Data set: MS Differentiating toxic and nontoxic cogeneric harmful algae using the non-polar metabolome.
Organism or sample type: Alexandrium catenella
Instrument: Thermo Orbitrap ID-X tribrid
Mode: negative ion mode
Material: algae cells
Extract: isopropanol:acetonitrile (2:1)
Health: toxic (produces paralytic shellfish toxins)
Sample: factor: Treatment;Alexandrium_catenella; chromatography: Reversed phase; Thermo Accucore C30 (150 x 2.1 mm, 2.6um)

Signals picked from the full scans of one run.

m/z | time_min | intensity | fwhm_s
835.422 | 2.29 | 1.4e5 | 6
913.458 | 2.29 | 1.2e5 | 3
313.275 | 2.29 | 1.2e5 | 3
419.032 | 2.29 | 1.1e5 | 42
978.603 | 2.29 | 1.1e5 | 2
893.494 | 2.29 | 1.1e5 | 9
736.432 | 2.30 | 4.6e5 | 4
816.527 | 2.30 | 3.0e5 | 4
409.263 | 2.30 | 2.0e5 | 3
1104.546 | 2.30 | 1.5e5 | 6
803.472 | 2.30 | 1.4e5 | 3
729.491 | 2.30 | 1.0e5 | 3
989.549 | 2.31 | 4.8e5 | 6
884.530 | 2.31 | 3.2e5 | 4
379.234 | 2.31 | 3.2e5 | 3
1118.174 | 2.31 | 3.1e5 | 3
789.456 | 2.31 | 2.5e5 | 4
953.146 | 2.31 | 2.0e5 | 2
428.161 | 2.31 | 1.9e5 | 2
835.488 | 2.31 | 1.8e5 | 3
446.133 | 2.31 | 1.6e5 | 3
911.484 | 2.31 | 1.5e5 | 12
693.435 | 2.31 | 1.3e5 | 3
1025.525 | 2.31 | 1.3e5 | 5
456.161 | 2.31 | 1.1e5 | 4
327.127 | 2.32 | 5.5e5 | 3
977.143 | 2.32 | 5.3e5 | 3
875.520 | 2.32 | 4.4e5 | 5
449.312 | 2.32 | 3.0e5 | 3
437.258 | 2.32 | 2.7e5 | 3
655.473 | 2.32 | 2.1e5 | 2
1110.177 | 2.32 | 2.0e5 | 3
471.333 | 2.32 | 2.0e5 | 5
655.338 | 2.32 | 2.0e5 | 3
1357.923 | 2.32 | 1.6e5 | 3
345.104 | 2.32 | 1.6e5 | 19
455.375 | 2.32 | 1.5e5 | 9
453.290 | 2.32 | 1.2e5 | 4
874.504 | 2.32 | 1.2e5 | 11
873.610 | 2.32 | 1.0e5 | 3
199.805 | 2.32 | 5.9e5 | 3
720.445 | 2.32 | 5.7e5 | 3
1213.723 | 2.32 | 5.6e5 | 3
1455.426 | 2.32 | 4.0e5 | 3
231.932 | 2.32 | 3.8e5 | 5
492.069 | 2.32 | 2.9e5 | 3
977.658 | 2.32 | 2.6e5 | 3
890.564 | 2.32 | 2.6e5 | 13
591.357 | 2.32 | 2.4e5 | 3
1205.218 | 2.32 | 1.9e5 | 3
176.826 | 2.32 | 1.9e5 | 3
512.360 | 2.32 | 1.5e5 | 5
323.013 | 2.32 | 1.3e5 | 24
908.513 | 2.32 | 1.3e5 | 8
823.447 | 2.32 | 1.2e5 | 2
219.892 | 2.32 | 1.1e5 | 3
963.515 | 2.32 | 1.0e5 | 5
1025.489 | 2.32 | 1.0e5 | 7
174.829 | 2.33 | 4.1e5 | 4
411.359 | 2.33 | 3.4e5 | 4
963.935 | 2.33 | 2.7e5 | 6
381.337 | 2.33 | 2.6e5 | 5
174.827 | 2.33 | 2.2e5 | 3
747.289 | 2.33 | 1.4e5 | 2
1166.722 | 2.33 | 1.2e5 | 3
160.842 | 2.33 | 1.2e5 | 3
483.009 | 2.33 | 1.1e5 | 14
352.285 | 2.34 | 5.8e5 | 6
787.573 | 2.34 | 3.4e5 | 4
492.109 | 2.34 | 2.1e5 | 3
651.339 | 2.34 | 2.1e5 | 6
295.228 | 2.34 | 1.9e5 | 7
941.600 | 2.34 | 1.6e5 | 2
201.802 | 2.34 | 1.5e5 | 4
1131.688 | 2.34 | 1.4e5 | 2
846.538 | 2.34 | 1.2e5 | 8
205.840 | 2.34 | 1.2e5 | 3
383.353 | 2.34 | 1.1e5 | 4
1157.740 | 2.35 | 4.7e5 | 3
847.542 | 2.35 | 2.6e5 | 3
490.112 | 2.35 | 2.4e5 | 3
954.632 | 2.35 | 2.3e5 | 4
891.568 | 2.35 | 2.2e5 | 9
864.548 | 2.35 | 1.4e5 | 14
667.420 | 2.35 | 1.3e5 | 4
1265.983 | 2.35 | 1.3e5 | 38
1765.951 | 2.35 | 1.1e5 | 31
987.497 | 2.35 | 1.1e5 | 3
200.859 | 2.35 | 1.1e5 | 7
991.577 | 2.36 | 4.1e5 | 3
894.595 | 2.36 | 2.7e5 | 3
433.012 | 2.36 | 1.0e5 | 58
525.417 | 2.36 | 1.0e5 | 16
464.286 | 2.36 | 1.0e5 | 2
894.541 | 2.37 | 5.7e5 | 7
719.949 | 2.37 | 4.6e5 | 2
429.267 | 2.37 | 4.4e5 | 8
1002.616 | 2.37 | 4.2e5 | 3
861.420 | 2.37 | 2.4e5 | 7
844.507 | 2.37 | 2.2e5 | 3
967.161 | 2.37 | 1.8e5 | 2
861.457 | 2.37 | 1.6e5 | 6
825.481 | 2.37 | 1.2e5 | 6
995.520 | 2.37 | 1.2e5 | 2
853.476 | 2.38 | 5.1e5 | 4
421.275 | 2.38 | 4.0e5 | 4
453.395 | 2.38 | 3.8e5 | 5
159.979 | 2.38 | 2.6e5 | 6
839.564 | 2.38 | 2.2e5 | 4
845.511 | 2.38 | 2.1e5 | 3
437.268 | 2.38 | 1.8e5 | 6
857.499 | 2.38 | 1.8e5 | 8
423.292 | 2.38 | 1.2e5 | 4
378.271 | 2.38 | 1.2e5 | 4
1053.521 | 2.38 | 1.1e5 | 9
451.380 | 2.39 | 5.4e5 | 3
889.499 | 2.39 | 4.6e5 | 7
443.302 | 2.39 | 3.8e5 | 3
431.332 | 2.39 | 3.2e5 | 3
411.348 | 2.39 | 2.7e5 | 5
469.390 | 2.39 | 2.4e5 | 3
156.981 | 2.39 | 2.4e5 | 7
483.406 | 2.39 | 2.3e5 | 3
465.396 | 2.39 | 1.9e5 | 6
293.176 | 2.39 | 1.7e5 | 14
573.310 | 2.39 | 1.6e5 | 4
765.447 | 2.39 | 1.5e5 | 9
481.391 | 2.39 | 1.5e5 | 7
539.433 | 2.39 | 1.4e5 | 7
311.169 | 2.39 | 1.2e5 | 3
700.446 | 2.39 | 9.6e4 | 3
787.427 | 2.40 | 5.8e5 | 4
807.452 | 2.40 | 5.4e5 | 4
783.457 | 2.40 | 5.2e5 | 2
784.427 | 2.40 | 3.8e5 | 3
826.446 | 2.40 | 3.7e5 | 3
757.420 | 2.40 | 3.5e5 | 3
481.300 | 2.40 | 3.4e5 | 3
585.364 | 2.40 | 3.3e5 | 3
173.435 | 2.40 | 3.2e5 | 6
495.406 | 2.40 | 3.1e5 | 4
913.499 | 2.40 | 2.8e5 | 4
829.397 | 2.40 | 2.8e5 | 2
837.537 | 2.40 | 2.8e5 | 3
779.462 | 2.40 | 2.7e5 | 2
673.321 | 2.40 | 2.7e5 | 2
997.810 | 2.40 | 2.7e5 | 2
475.344 | 2.40 | 2.6e5 | 3
641.440 | 2.40 | 2.5e5 | 2
509.362 | 2.40 | 2.4e5 | 3
847.489 | 2.40 | 2.3e5 | 2
859.452 | 2.40 | 2.2e5 | 3
685.466 | 2.40 | 2.1e5 | 2
413.247 | 2.40 | 2.1e5 | 3
845.527 | 2.40 | 2.0e5 | 3
567.463 | 2.40 | 2.0e5 | 4
455.411 | 2.40 | 1.8e5 | 6
505.337 | 2.40 | 1.8e5 | 3
787.477 | 2.40 | 1.7e5 | 7
437.364 | 2.40 | 1.6e5 | 3
701.429 | 2.40 | 1.6e5 | 7
623.506 | 2.40 | 1.5e5 | 4
849.501 | 2.40 | 1.5e5 | 3
369.301 | 2.40 | 1.4e5 | 2
691.419 | 2.40 | 1.4e5 | 5
805.488 | 2.40 | 1.4e5 | 3
449.328 | 2.40 | 1.3e5 | 3
599.380 | 2.40 | 1.3e5 | 8
379.285 | 2.40 | 1.3e5 | 3
905.495 | 2.40 | 1.1e5 | 4
856.580 | 2.40 | 1.1e5 | 4
843.512 | 2.40 | 1.0e5 | 2
863.436 | 2.40 | 9.8e4 | 7
583.457 | 2.40 | 9.6e4 | 9
939.536 | 2.41 | 5.7e5 | 4
255.233 | 2.41 | 5.5e5 | 3
473.307 | 2.41 | 5.3e5 | 6
430.195 | 2.41 | 5.1e5 | 4
785.427 | 2.41 | 5.1e5 | 3
831.457 | 2.41 | 5.0e5 | 3
786.387 | 2.41 | 4.5e5 | 2
457.333 | 2.41 | 4.4e5 | 3
951.494 | 2.41 | 4.0e5 | 3
641.391 | 2.41 | 4.0e5 | 3
427.201 | 2.41 | 3.6e5 | 3
285.244 | 2.41 | 3.4e5 | 4
854.479 | 2.41 | 3.3e5 | 5
803.508 | 2.41 | 3.2e5 | 3
869.473 | 2.41 | 2.9e5 | 4
881.450 | 2.41 | 2.9e5 | 3
781.429 | 2.41 | 2.7e5 | 4
325.184 | 2.41 | 2.5e5 | 4
884.510 | 2.41 | 2.4e5 | 4
469.318 | 2.41 | 2.3e5 | 2
395.353 | 2.41 | 2.2e5 | 2
553.449 | 2.41 | 2.1e5 | 4
553.389 | 2.41 | 2.0e5 | 3
831.503 | 2.41 | 2.0e5 | 3
329.248 | 2.41 | 2.0e5 | 2
723.415 | 2.41 | 1.9e5 | 6
743.397 | 2.41 | 1.7e5 | 2
523.438 | 2.41 | 1.6e5 | 4
1030.638 | 2.41 | 1.5e5 | 3
597.413 | 2.41 | 1.4e5 | 2
716.478 | 2.41 | 1.4e5 | 4
339.200 | 2.41 | 1.4e5 | 2
565.447 | 2.41 | 1.3e5 | 4
1334.311 | 2.41 | 1.2e5 | 2
643.515 | 2.41 | 1.2e5 | 2
685.435 | 2.42 | 5.9e5 | 3
714.462 | 2.42 | 5.9e5 | 3
687.337 | 2.42 | 5.5e5 | 3
921.526 | 2.42 | 4.7e5 | 4
527.339 | 2.42 | 3.7e5 | 3
883.510 | 2.42 | 2.6e5 | 4
425.364 | 2.42 | 2.4e5 | 5
328.086 | 2.42 | 1.8e5 | 2
893.541 | 2.42 | 1.5e5 | 3
156.066 | 2.42 | 1.4e5 | 20
1724.521 | 2.42 | 1.4e5 | 2
911.585 | 2.42 | 1.3e5 | 6
886.016 | 2.42 | 1.2e5 | 4
861.514 | 2.42 | 1.1e5 | 3
535.438 | 2.42 | 1.0e5 | 3
813.493 | 2.42 | 9.6e4 | 4
825.502 | 2.42 | 9.5e4 | 5
682.436 | 2.43 | 4.5e5 | 3
1008.606 | 2.43 | 3.0e5 | 6
552.392 | 2.43 | 3.0e5 | 3
590.369 | 2.43 | 2.8e5 | 3
812.514 | 2.43 | 2.4e5 | 3
829.524 | 2.43 | 1.7e5 | 4
473.293 | 2.43 | 1.4e5 | 4
748.486 | 2.43 | 1.4e5 | 2
992.611 | 2.43 | 1.3e5 | 4
168.836 | 2.43 | 1.2e5 | 2
405.301 | 2.43 | 1.0e5 | 6
1018.547 | 2.44 | 5.1e5 | 3
377.268 | 2.44 | 5.0e5 | 3
379.158 | 2.44 | 2.8e5 | 2
869.575 | 2.44 | 2.7e5 | 3
542.363 | 2.44 | 2.7e5 | 3
692.552 | 2.44 | 2.7e5 | 3
1297.624 | 2.44 | 2.6e5 | 3
509.422 | 2.44 | 2.6e5 | 9
874.518 | 2.44 | 2.5e5 | 3
671.372 | 2.44 | 2.3e5 | 3
160.974 | 2.44 | 2.1e5 | 6
467.411 | 2.44 | 1.9e5 | 10
592.425 | 2.44 | 1.6e5 | 3
435.279 | 2.44 | 1.4e5 | 3
793.457 | 2.44 | 1.4e5 | 4
863.472 | 2.44 | 1.4e5 | 2
843.427 | 2.44 | 1.1e5 | 7
884.530 | 2.44 | 1.0e5 | 3
973.517 | 2.44 | 4.7e5 | 4
665.355 | 2.44 | 4.1e5 | 7
1251.825 | 2.44 | 2.9e5 | 2
744.423 | 2.44 | 2.3e5 | 3
618.364 | 2.44 | 2.2e5 | 3
734.394 | 2.44 | 2.2e5 | 3
883.590 | 2.44 | 1.8e5 | 4
810.574 | 2.44 | 1.7e5 | 3
441.370 | 2.44 | 1.5e5 | 4
981.177 | 2.44 | 1.5e5 | 3
641.427 | 2.44 | 1.3e5 | 3
583.038 | 2.44 | 1.2e5 | 8
908.575 | 2.45 | 5.7e5 | 6
665.406 | 2.45 | 4.9e5 | 6
811.489 | 2.45 | 4.6e5 | 3
811.507 | 2.45 | 4.0e5 | 6
892.580 | 2.45 | 3.4e5 | 10
972.582 | 2.45 | 2.9e5 | 3
1022.575 | 2.45 | 2.7e5 | 4
438.267 | 2.45 | 2.7e5 | 4
1071.550 | 2.45 | 2.2e5 | 3
621.377 | 2.45 | 1.7e5 | 7
475.358 | 2.45 | 1.5e5 | 3
428.270 | 2.45 | 1.3e5 | 8
402.271 | 2.45 | 1.1e5 | 2
868.522 | 2.46 | 4.1e5 | 3
827.517 | 2.46 | 2.8e5 | 6
710.425 | 2.46 | 1.5e5 | 3
795.378 | 2.46 | 1.2e5 | 4
455.014 | 2.46 | 1.1e5 | 7
755.381 | 2.46 | 1.1e5 | 4
728.459 | 2.46 | 1.1e5 | 3
835.521 | 2.46 | 1.0e5 | 3
825.444 | 2.47 | 4.2e5 | 4
695.453 | 2.47 | 3.3e5 | 4
405.268 | 2.47 | 2.3e5 | 3
877.499 | 2.47 | 2.3e5 | 8
519.027 | 2.47 | 9.5e4 | 7
483.009 | 2.47 | 9.5e4 | 8
299.259 | 2.48 | 5.6e5 | 4
683.416 | 2.48 | 3.4e5 | 6
970.627 | 2.48 | 2.5e5 | 4
757.420 | 2.48 | 2.4e5 | 5
441.203 | 2.48 | 2.0e5 | 3
929.359 | 2.48 | 1.8e5 | 4
437.023 | 2.48 | 1.4e5 | 8
623.142 | 2.48 | 1.2e5 | 4
368.999 | 2.48 | 1.0e5 | 8
613.395 | 2.48 | 1.0e5 | 5
236.996 | 2.48 | 9.4e4 | 4
853.544 | 2.48 | 9.4e4 | 3
930.575 | 2.49 | 2.5e5 | 4
485.349 | 2.49 | 2.4e5 | 4
1135.570 | 2.49 | 2.0e5 | 3
666.409 | 2.49 | 1.9e5 | 6
778.496 | 2.49 | 1.8e5 | 3
842.423 | 2.49 | 1.5e5 | 3
862.569 | 2.49 | 1.1e5 | 11
524.278 | 2.49 | 1.1e5 | 3
808.477 | 2.49 | 1.1e5 | 4
830.543 | 2.50 | 4.9e5 | 4
595.421 | 2.50 | 4.2e5 | 4
789.493 | 2.50 | 2.0e5 | 3
657.354 | 2.50 | 1.8e5 | 3
345.104 | 2.50 | 1.5e5 | 13
308.998 | 2.50 | 1.4e5 | 7
913.601 | 2.50 | 1.4e5 | 3
323.013 | 2.50 | 1.4e5 | 12
936.606 | 2.50 | 1.4e5 | 6
192.989 | 2.50 | 1.2e5 | 9
273.017 | 2.50 | 1.2e5 | 7
487.020 | 2.50 | 1.1e5 | 8
742.444 | 2.51 | 3.2e5 | 3
659.391 | 2.51 | 3.0e5 | 5
513.381 | 2.51 | 2.1e5 | 4
744.454 | 2.51 | 1.7e5 | 4
373.010 | 2.51 | 1.6e5 | 9
355.019 | 2.51 | 1.5e5 | 7
846.475 | 2.51 | 1.4e5 | 4
291.008 | 2.51 | 1.4e5 | 40
204.989 | 2.51 | 1.3e5 | 8
341.306 | 2.51 | 1.2e5 | 4
657.376 | 2.51 | 1.2e5 | 6
423.007 | 2.51 | 1.1e5 | 13
611.489 | 2.51 | 1.0e5 | 11
226.995 | 2.51 | 1.0e5 | 11
241.011 | 2.51 | 1.0e5 | 7
417.017 | 2.51 | 9.6e4 | 4
781.420 | 2.52 | 6.1e5 | 3
481.427 | 2.52 | 3.8e5 | 4
815.508 | 2.52 | 3.5e5 | 3
853.475 | 2.52 | 1.7e5 | 3
259.002 | 2.52 | 1.3e5 | 8
358.994 | 2.52 | 1.0e5 | 12
856.437 | 2.52 | 9.5e4 | 2
537.323 | 2.53 | 3.4e5 | 4
327.290 | 2.53 | 3.3e5 | 4
856.494 | 2.53 | 2.1e5 | 6
995.193 | 2.53 | 2.0e5 | 4
311.259 | 2.53 | 1.5e5 | 5
1109.170 | 2.53 | 1.4e5 | 3
341.004 | 2.53 | 1.4e5 | 7
683.474 | 2.53 | 1.1e5 | 8
397.275 | 2.53 | 1.0e5 | 4
401.005 | 2.53 | 1.0e5 | 11
337.029 | 2.53 | 9.5e4 | 7
772.454 | 2.54 | 4.8e5 | 4
488.266 | 2.54 | 3.2e5 | 3
847.594 | 2.54 | 3.1e5 | 4
299.099 | 2.54 | 2.7e5 | 13
709.393 | 2.54 | 2.6e5 | 3
727.418 | 2.54 | 2.0e5 | 4
819.491 | 2.54 | 1.8e5 | 4
635.304 | 2.54 | 1.4e5 | 3
840.442 | 2.54 | 1.4e5 | 3
683.370 | 2.54 | 1.3e5 | 3
405.017 | 2.54 | 1.3e5 | 11
471.312 | 2.54 | 1.3e5 | 2
855.480 | 2.54 | 1.3e5 | 3
391.001 | 2.54 | 1.2e5 | 12
667.422 | 2.54 | 1.1e5 | 6
387.026 | 2.54 | 1.1e5 | 7
819.503 | 2.54 | 1.1e5 | 4
601.029 | 2.54 | 9.8e4 | 3
831.503 | 2.54 | 9.5e4 | 2
876.585 | 2.55 | 6.1e5 | 3
655.442 | 2.55 | 3.8e5 | 4
855.595 | 2.55 | 1.9e5 | 3
1137.586 | 2.55 | 1.5e5 | 3
874.569 | 2.55 | 1.4e5 | 12
841.580 | 2.55 | 1.1e5 | 4
469.030 | 2.55 | 1.1e5 | 12
521.328 | 2.56 | 4.3e5 | 4
961.518 | 2.56 | 1.8e5 | 3
655.396 | 2.56 | 1.7e5 | 3
971.502 | 2.56 | 1.3e5 | 3
371.280 | 2.56 | 1.2e5 | 6
876.548 | 2.56 | 1.0e5 | 3
1154.642 | 2.56 | 9.5e4 | 2
327.254 | 2.56 | 2.3e5 | 3
703.443 | 2.56 | 1.8e5 | 7
479.411 | 2.56 | 1.6e5 | 8
666.495 | 2.56 | 1.3e5 | 6
485.433 | 2.56 | 1.2e5 | 12
993.594 | 2.56 | 1.1e5 | 5
